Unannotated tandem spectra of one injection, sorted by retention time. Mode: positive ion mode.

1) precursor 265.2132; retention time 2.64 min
257.200 | 56.7%
251.143 | 35.4%
244.181 | 100.0%
242.086 | 40.2%
235.176 | 98.4%
232.203 | 35.4%
228.228 | 54.3%
227.180 | 36.2%
215.182 | 57.4%
207.164 | 49.6%
206.171 | 37.0%
202.005 | 39.4%
201.926 | 33.1%
183.146 | 33.9%
173.129 | 40.2%
170.924 | 29.1%
134.945 | 51.9%
114.094 | 29.1%

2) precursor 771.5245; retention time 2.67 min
655.414 | 47.0%
613.402 | 57.7%
600.353 | 34.2%
597.418 | 32.9%
597.382 | 34.2%
595.386 | 81.2%
577.390 | 33.6%
577.293 | 33.6%
576.872 | 36.2%
573.408 | 100.0%
565.987 | 38.9%
545.455 | 39.6%
539.751 | 38.3%
497.309 | 45.0%
481.324 | 34.2%
480.312 | 35.6%
441.258 | 57.7%
423.278 | 44.3%
418.165 | 35.6%
376.281 | 32.2%
366.234 | 49.7%
324.171 | 40.3%
308.217 | 47.7%
304.349 | 36.2%
283.150 | 62.4%
205.050 | 37.6%
164.838 | 36.2%
158.120 | 36.2%

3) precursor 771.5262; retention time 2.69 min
768.672 | 19.4%
725.468 | 20.9%
680.999 | 21.2%
655.404 | 27.1%
614.402 | 39.6%
613.404 | 51.3%
604.005 | 20.5%
598.344 | 25.3%
597.401 | 40.7%
596.390 | 54.9%
595.392 | 100.0%
573.509 | 22.7%
573.409 | 52.7%
527.339 | 20.5%
512.271 | 24.2%
509.325 | 25.6%
498.532 | 19.0%
497.322 | 45.8%
465.336 | 22.0%
457.298 | 22.3%
440.264 | 42.1%
422.245 | 26.7%
394.254 | 17.9%
366.196 | 21.6%
281.139 | 20.1%
209.084 | 21.2%
117.073 | 22.0%
116.108 | 22.0%

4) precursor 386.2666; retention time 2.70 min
384.281 | 41.4%
384.189 | 100.0%
383.302 | 46.0%
379.661 | 74.7%
371.216 | 48.3%
368.274 | 57.5%
363.271 | 47.2%
357.116 | 57.5%
338.342 | 40.2%
334.409 | 55.2%
329.245 | 46.0%
327.151 | 56.4%
325.936 | 58.6%
324.142 | 48.3%
321.925 | 54.1%
314.932 | 41.4%
304.891 | 57.5%
296.193 | 48.3%
295.844 | 58.6%
276.912 | 50.6%
272.064 | 46.0%
206.929 | 65.5%
194.951 | 50.6%
180.956 | 42.6%
158.127 | 65.5%
156.134 | 43.7%
116.104 | 55.2%
111.079 | 54.1%

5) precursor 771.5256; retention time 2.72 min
753.469 | 15.0%
751.068 | 21.5%
749.363 | 15.6%
716.835 | 16.0%
668.473 | 14.7%
655.408 | 14.1%
629.423 | 15.3%
613.404 | 48.8%
597.397 | 26.1%
596.392 | 23.0%
595.388 | 100.0%
595.003 | 17.2%
594.960 | 18.7%
590.175 | 15.3%
577.381 | 15.3%
574.605 | 18.4%
573.401 | 14.1%
562.499 | 15.3%
540.375 | 17.2%
502.422 | 16.6%
498.328 | 16.3%
483.338 | 14.1%
480.303 | 28.5%
456.303 | 14.7%
440.126 | 14.4%
393.216 | 13.8%
295.204 | 14.1%
246.820 | 15.3%

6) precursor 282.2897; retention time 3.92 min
280.149 | 22.1%
275.887 | 27.4%
275.111 | 21.6%
268.750 | 23.5%
266.287 | 100.0%
265.254 | 63.2%
264.263 | 38.2%
263.902 | 18.6%
253.282 | 24.5%
252.266 | 66.6%
252.077 | 23.0%
247.856 | 23.5%
247.242 | 19.6%
246.226 | 27.4%
239.157 | 22.6%
238.257 | 19.1%
220.997 | 27.4%
212.240 | 21.6%
183.087 | 25.5%
172.817 | 24.0%
165.042 | 30.9%
164.014 | 26.0%
156.173 | 30.4%
154.040 | 23.0%
141.031 | 19.1%
111.115 | 19.6%
109.102 | 24.0%
100.073 | 25.0%

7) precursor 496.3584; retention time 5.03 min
479.330 | 14.2%
478.324 | 14.8%
470.508 | 21.2%
459.010 | 22.5%
453.753 | 19.9%
448.386 | 15.8%
441.295 | 21.2%
432.318 | 18.3%
423.970 | 16.1%
422.468 | 19.3%
422.317 | 18.0%
382.897 | 14.8%
371.887 | 14.2%
347.968 | 14.5%
313.277 | 30.2%
282.897 | 15.4%
263.243 | 19.3%
249.179 | 14.2%
230.922 | 14.5%
185.071 | 17.0%
184.073 | 100.0%
166.849 | 16.7%
163.019 | 19.6%
124.999 | 14.8%
104.107 | 46.0%
103.038 | 17.7%
102.854 | 19.0%
98.983 | 18.3%

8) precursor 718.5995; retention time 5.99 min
703.095 | 6.2%
663.441 | 6.0%
657.699 | 6.3%
654.708 | 8.0%
648.335 | 7.9%
634.143 | 11.7%
591.896 | 6.2%
577.690 | 7.9%
577.107 | 6.5%
570.986 | 6.8%
563.306 | 7.7%
552.181 | 8.0%
539.727 | 6.5%
533.773 | 7.1%
517.929 | 7.1%
486.848 | 6.0%
437.238 | 7.9%
418.991 | 7.3%
335.818 | 8.2%
311.264 | 8.0%
293.883 | 6.0%
229.040 | 7.0%
226.955 | 7.4%
185.072 | 6.5%
185.038 | 8.0%
184.073 | 100.0%
124.999 | 7.4%
98.991 | 9.3%

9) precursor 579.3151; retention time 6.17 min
577.523 | 5.9%
576.376 | 6.6%
575.373 | 5.9%
533.028 | 6.9%
519.011 | 7.8%
482.236 | 5.5%
471.748 | 5.8%
467.239 | 9.7%
457.141 | 6.9%
434.116 | 7.2%
410.786 | 8.4%
404.112 | 10.1%
367.000 | 6.7%
345.224 | 7.5%
331.392 | 8.1%
316.880 | 10.8%
303.368 | 6.4%
303.146 | 6.1%
302.145 | 32.4%
301.141 | 100.0%
300.106 | 6.6%
248.872 | 8.1%
245.076 | 7.6%
218.888 | 7.5%

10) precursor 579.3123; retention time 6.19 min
579.312 | 6.9%
558.181 | 8.4%
555.064 | 5.6%
517.128 | 6.7%
515.058 | 5.6%
501.869 | 8.6%
497.724 | 9.0%
495.968 | 6.6%
494.326 | 10.6%
485.856 | 7.3%
473.720 | 5.6%
425.721 | 7.2%
383.252 | 8.1%
340.942 | 6.7%
334.140 | 6.6%
318.866 | 5.5%
302.230 | 7.0%
302.144 | 14.4%
301.322 | 4.7%
301.189 | 8.0%
301.141 | 100.0%
297.677 | 7.2%
285.099 | 10.1%
233.904 | 6.7%
173.199 | 6.1%

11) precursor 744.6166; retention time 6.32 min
742.836 | 5.1%
742.571 | 5.8%
741.592 | 5.0%
741.445 | 4.8%
740.543 | 7.3%
730.998 | 6.4%
710.277 | 7.4%
586.310 | 5.1%
581.512 | 4.9%
566.158 | 6.1%
554.849 | 4.4%
516.066 | 6.3%
456.780 | 4.4%
338.207 | 5.5%
314.279 | 5.8%
313.275 | 11.8%
312.269 | 6.9%
311.253 | 8.0%
297.280 | 6.8%
238.902 | 4.3%
194.931 | 5.0%
186.076 | 6.4%
185.080 | 6.7%
184.073 | 100.0%
183.874 | 6.9%
155.017 | 6.8%
125.000 | 6.3%
98.983 | 4.9%

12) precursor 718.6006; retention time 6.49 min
706.406 | 5.4%
674.959 | 5.6%
667.778 | 5.0%
653.700 | 5.6%
632.371 | 5.0%
575.712 | 5.4%
573.127 | 6.1%
513.925 | 6.9%
452.846 | 6.1%
438.354 | 6.3%
437.866 | 4.9%
429.127 | 5.3%
413.273 | 6.3%
371.158 | 4.9%
368.976 | 6.4%
351.215 | 5.5%
340.288 | 6.3%
314.261 | 6.6%
311.253 | 6.1%
295.269 | 5.0%
226.949 | 6.7%
186.079 | 5.8%
185.076 | 5.0%
184.073 | 100.0%
184.030 | 5.0%
166.065 | 6.5%
165.091 | 5.7%
161.906 | 8.2%

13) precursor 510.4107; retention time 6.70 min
508.337 | 89.1%
507.804 | 36.2%
507.317 | 100.0%
491.256 | 33.9%
488.979 | 34.5%
481.734 | 39.1%
481.372 | 26.4%
468.164 | 24.1%
461.323 | 24.1%
437.155 | 27.0%
420.426 | 23.6%
411.165 | 27.0%
405.344 | 24.1%
378.879 | 32.7%
378.399 | 28.7%
374.962 | 29.3%
358.697 | 24.1%
338.185 | 25.9%
306.902 | 26.4%
301.140 | 34.5%
280.279 | 28.1%
246.923 | 30.5%
201.101 | 36.8%
184.073 | 86.7%
165.091 | 29.9%
125.000 | 28.7%
105.113 | 27.6%
104.105 | 52.3%

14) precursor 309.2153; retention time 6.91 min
307.193 | 71.9%
296.231 | 71.9%
293.263 | 70.3%
289.195 | 84.4%
288.026 | 62.5%
285.876 | 57.8%
282.783 | 76.6%
279.038 | 78.1%
275.718 | 71.9%
268.854 | 70.3%
261.166 | 67.2%
261.121 | 71.9%
247.887 | 56.2%
246.836 | 82.8%
238.921 | 85.9%
225.910 | 64.0%
221.155 | 100.0%
200.856 | 98.4%
191.852 | 84.4%
191.180 | 85.9%
162.979 | 100.0%
161.097 | 57.8%
160.971 | 62.5%
137.134 | 67.2%
137.008 | 64.0%
136.022 | 95.3%
135.047 | 73.4%
120.054 | 78.1%

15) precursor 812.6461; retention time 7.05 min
810.602 | 15.0%
809.600 | 11.1%
809.552 | 15.7%
808.567 | 19.9%
783.274 | 10.2%
782.467 | 9.9%
777.106 | 8.9%
763.732 | 9.0%
758.287 | 8.6%
743.313 | 11.6%
741.554 | 7.6%
703.622 | 8.1%
627.524 | 6.8%
613.937 | 8.9%
548.717 | 7.1%
461.921 | 11.3%
459.833 | 8.1%
459.232 | 9.0%
455.178 | 6.9%
430.905 | 8.4%
288.911 | 8.1%
247.205 | 8.7%
185.101 | 10.3%
185.079 | 14.1%
184.073 | 100.0%
146.981 | 8.1%
124.999 | 6.9%
113.983 | 11.0%

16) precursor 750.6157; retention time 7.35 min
750.605 | 11.5%
748.582 | 63.2%
747.593 | 7.7%
746.718 | 7.5%
736.592 | 8.6%
711.502 | 17.0%
662.714 | 7.7%
592.429 | 10.1%
561.985 | 9.9%
560.793 | 7.9%
546.055 | 8.4%
496.353 | 11.5%
471.044 | 9.5%
434.958 | 8.2%
340.289 | 9.9%
337.297 | 10.3%
313.271 | 9.9%
312.258 | 9.5%
311.258 | 15.4%
291.232 | 7.9%
279.264 | 7.1%
277.184 | 8.2%
210.788 | 7.1%
186.079 | 17.4%
185.079 | 10.1%
184.074 | 100.0%
146.982 | 9.2%
125.003 | 15.4%

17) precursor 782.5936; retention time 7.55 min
778.277 | 6.3%
762.029 | 5.8%
699.013 | 5.2%
674.169 | 5.4%
600.516 | 5.2%
584.332 | 5.1%
577.512 | 5.5%
473.178 | 5.4%
459.343 | 4.9%
457.201 | 6.3%
457.141 | 5.0%
375.298 | 5.4%
370.898 | 5.7%
339.291 | 6.6%
327.288 | 5.8%
251.313 | 5.0%
237.226 | 4.8%
185.071 | 6.7%
184.074 | 100.0%
184.047 | 5.2%
184.028 | 7.7%
183.812 | 5.7%
166.062 | 5.0%
163.017 | 5.7%
146.978 | 5.8%
136.864 | 6.3%
125.000 | 11.5%
101.005 | 6.3%

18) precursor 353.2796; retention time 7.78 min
351.353 | 59.0%
351.267 | 54.2%
351.188 | 62.7%
351.152 | 61.5%
350.258 | 62.7%
339.342 | 53.0%
338.340 | 100.0%
335.304 | 57.8%
331.303 | 65.1%
316.172 | 68.7%
314.004 | 63.9%
313.222 | 84.4%
312.029 | 50.6%
307.865 | 43.4%
264.087 | 42.2%
250.037 | 57.8%
239.246 | 77.1%
235.190 | 47.0%
227.945 | 80.7%
227.084 | 78.3%
225.068 | 56.6%
223.049 | 44.6%
187.139 | 45.8%
183.168 | 63.9%
171.168 | 47.0%
135.117 | 66.3%
123.116 | 66.3%
103.036 | 51.8%

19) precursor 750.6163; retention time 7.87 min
748.586 | 36.6%
740.576 | 4.5%
722.230 | 4.4%
672.114 | 5.2%
608.536 | 4.4%
602.500 | 4.2%
591.417 | 5.3%
583.024 | 4.2%
499.941 | 6.2%
439.254 | 4.3%
397.682 | 4.4%
392.281 | 4.4%
357.146 | 4.4%
340.290 | 4.7%
339.289 | 8.6%
337.269 | 5.8%
314.272 | 5.4%
313.267 | 4.7%
312.265 | 4.1%
311.281 | 10.6%
250.034 | 4.2%
185.079 | 5.5%
184.074 | 100.0%
158.963 | 4.7%
149.129 | 5.6%
124.997 | 6.2%
123.114 | 4.2%
106.964 | 5.7%

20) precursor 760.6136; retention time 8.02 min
757.444 | 4.5%
756.550 | 6.4%
743.004 | 3.9%
715.546 | 4.1%
703.953 | 3.6%
693.443 | 4.0%
598.463 | 4.7%
586.396 | 4.1%
558.110 | 4.2%
492.999 | 3.7%
484.861 | 4.6%
441.233 | 4.2%
427.270 | 3.9%
383.162 | 4.4%
382.162 | 3.9%
340.277 | 4.6%
338.269 | 3.9%
337.278 | 3.8%
288.922 | 4.8%
185.076 | 8.3%
184.073 | 100.0%
159.807 | 3.9%
150.898 | 4.1%
124.998 | 7.8%
114.860 | 4.3%
109.100 | 4.7%
104.103 | 3.7%
98.985 | 3.9%

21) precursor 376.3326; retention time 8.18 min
374.296 | 98.5%
371.227 | 72.3%
361.808 | 72.3%
361.282 | 67.7%
358.158 | 75.4%
357.289 | 69.2%
340.159 | 100.0%
334.154 | 84.6%
332.280 | 84.6%
331.135 | 67.7%
317.741 | 87.7%
308.169 | 64.6%
305.242 | 73.8%
295.196 | 73.8%
265.262 | 78.5%
259.034 | 63.1%
250.086 | 80.0%
235.910 | 73.8%
230.932 | 70.8%
227.036 | 78.5%
226.949 | 72.3%
204.077 | 73.8%
200.123 | 63.1%
195.040 | 81.5%
184.068 | 73.8%
164.147 | 70.8%
151.987 | 78.5%
118.046 | 66.1%

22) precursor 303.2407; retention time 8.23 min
301.128 | 100.0%
300.692 | 20.5%
287.236 | 20.5%
284.186 | 22.8%
269.220 | 28.4%
263.192 | 22.3%
261.111 | 17.2%
249.201 | 27.4%
245.890 | 24.7%
230.017 | 18.1%
224.010 | 28.8%
208.145 | 17.2%
207.147 | 17.7%
177.162 | 22.3%
171.116 | 27.9%
171.046 | 18.6%
161.132 | 24.7%
149.144 | 25.1%
133.098 | 25.1%
131.084 | 18.1%
129.884 | 21.4%
123.116 | 24.7%
121.063 | 19.5%
121.034 | 20.0%
107.088 | 18.1%
97.969 | 19.1%
95.064 | 27.9%

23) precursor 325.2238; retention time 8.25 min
323.275 | 92.2%
321.290 | 67.5%
320.199 | 84.4%
309.900 | 57.2%
307.345 | 76.6%
300.909 | 58.4%
294.264 | 62.3%
285.285 | 64.9%
285.223 | 55.9%
284.290 | 62.3%
282.248 | 100.0%
282.181 | 57.2%
265.297 | 59.7%
264.805 | 85.7%
259.993 | 70.1%
255.904 | 68.8%
248.003 | 68.8%
246.864 | 79.2%
246.236 | 70.1%
211.175 | 66.2%
208.239 | 53.3%
199.022 | 62.3%
190.161 | 59.7%
175.148 | 54.6%
151.138 | 61.0%
147.117 | 71.5%
101.001 | 54.6%
95.086 | 68.8%

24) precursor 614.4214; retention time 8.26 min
612.353 | 11.6%
408.334 | 7.3%
352.167 | 12.1%
348.139 | 7.3%
337.181 | 9.3%
336.171 | 15.3%
335.232 | 8.6%
335.163 | 25.5%
334.158 | 100.0%
332.158 | 18.4%
330.136 | 7.7%
322.157 | 7.3%
319.158 | 9.4%
299.895 | 7.3%
291.246 | 9.3%
288.164 | 7.4%
284.180 | 8.1%
275.073 | 9.4%
256.066 | 8.3%
244.099 | 8.8%
224.044 | 8.3%
214.041 | 8.3%
210.029 | 12.0%
169.996 | 11.6%
166.007 | 7.7%
156.990 | 7.6%
151.990 | 9.1%
149.008 | 7.8%

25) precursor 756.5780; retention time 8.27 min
754.501 | 8.4%
719.569 | 7.5%
665.215 | 6.1%
612.567 | 6.5%
573.484 | 8.3%
553.514 | 6.6%
551.540 | 7.5%
551.504 | 16.7%
525.545 | 8.0%
446.169 | 7.2%
426.789 | 7.8%
341.842 | 6.9%
340.294 | 6.5%
339.286 | 20.6%
338.278 | 14.2%
337.280 | 12.0%
279.268 | 7.4%
265.250 | 7.6%
209.190 | 6.5%
185.075 | 7.6%
184.075 | 100.0%
183.809 | 6.1%
169.028 | 7.4%
162.175 | 8.7%
146.978 | 14.2%
143.077 | 8.0%
135.112 | 6.3%
95.086 | 6.9%

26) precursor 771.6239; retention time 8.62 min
769.504 | 17.7%
768.575 | 15.4%
767.578 | 9.2%
752.383 | 9.8%
629.558 | 12.1%
588.483 | 8.4%
565.496 | 11.0%
526.225 | 8.3%
441.295 | 17.2%
341.289 | 9.7%
340.290 | 27.9%
339.289 | 100.0%
338.276 | 29.0%
337.272 | 78.6%
313.271 | 8.9%
226.970 | 8.3%
219.206 | 8.0%
185.080 | 13.3%
184.122 | 11.6%
184.073 | 98.3%
182.952 | 8.1%
162.956 | 8.1%
149.132 | 8.1%
146.983 | 27.4%
121.083 | 9.2%
111.117 | 9.4%
98.016 | 8.1%
95.087 | 10.3%

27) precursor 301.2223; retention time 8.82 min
299.108 | 14.8%
285.909 | 21.6%
283.179 | 27.2%
280.913 | 22.4%
280.236 | 25.6%
277.296 | 19.2%
277.267 | 22.8%
276.253 | 40.8%
275.256 | 23.2%
264.329 | 15.2%
259.259 | 22.4%
258.249 | 100.0%
257.246 | 77.6%
241.087 | 14.4%
240.236 | 30.8%
239.235 | 22.8%
218.891 | 26.0%
202.197 | 16.4%
193.113 | 20.0%
171.200 | 18.4%
162.091 | 25.6%
140.153 | 21.6%
128.146 | 21.2%
128.088 | 17.2%
127.005 | 20.4%
125.095 | 19.2%
123.116 | 17.2%
103.079 | 28.4%

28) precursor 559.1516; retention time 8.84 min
519.297 | 49.5%
490.110 | 50.5%
463.342 | 59.8%
446.270 | 52.6%
430.290 | 59.8%
427.875 | 47.4%
419.741 | 55.7%
394.373 | 67.0%
373.100 | 100.0%
370.220 | 70.1%
360.189 | 49.5%
357.067 | 50.5%
356.924 | 54.6%
356.075 | 53.6%
321.208 | 53.6%
302.277 | 62.9%
301.210 | 52.6%
301.061 | 49.5%
288.012 | 53.6%
287.011 | 63.9%
282.037 | 50.5%
277.038 | 52.6%
275.045 | 58.8%
268.998 | 56.7%
209.121 | 53.6%
190.087 | 54.6%
148.814 | 46.4%
137.001 | 65.0%

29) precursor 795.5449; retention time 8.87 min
793.499 | 6.7%
792.578 | 10.1%
786.601 | 9.0%
737.542 | 6.6%
719.730 | 6.6%
623.494 | 17.5%
603.536 | 6.8%
599.513 | 14.2%
595.926 | 6.7%
591.538 | 6.9%
577.529 | 7.7%
508.402 | 6.9%
460.255 | 10.5%
459.245 | 11.9%
457.228 | 16.7%
339.290 | 29.8%
337.277 | 17.5%
313.280 | 10.7%
290.879 | 6.7%
262.921 | 6.6%
230.071 | 8.1%
195.000 | 7.3%
185.082 | 7.4%
184.073 | 100.0%
175.161 | 8.1%
146.979 | 9.7%
123.112 | 7.4%
111.079 | 7.8%

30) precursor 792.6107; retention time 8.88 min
789.611 | 18.1%
788.602 | 28.6%
760.711 | 9.2%
756.551 | 15.5%
699.091 | 10.9%
670.413 | 10.5%
656.562 | 10.7%
543.274 | 9.2%
502.373 | 10.9%
459.242 | 13.3%
458.232 | 9.8%
457.229 | 16.4%
455.317 | 10.3%
378.244 | 9.4%
340.292 | 18.3%
339.288 | 52.6%
338.283 | 9.4%
337.272 | 44.8%
299.176 | 9.4%
227.876 | 9.4%
185.077 | 9.0%
184.072 | 100.0%
146.983 | 22.3%
125.124 | 12.7%
124.997 | 15.5%
121.993 | 9.0%
109.102 | 9.0%
95.084 | 11.3%

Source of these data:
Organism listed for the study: Homo sapiens
Acquired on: maXis
Preparation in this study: Samples extracted with ethyl acetate or methanol; analysed by LC-MS/MS on a maXis qTOF instrument.
Extract: methanol
Clinical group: cystic fibrosis
Data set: Lung cysticFibrosis tandemMS
MassIVE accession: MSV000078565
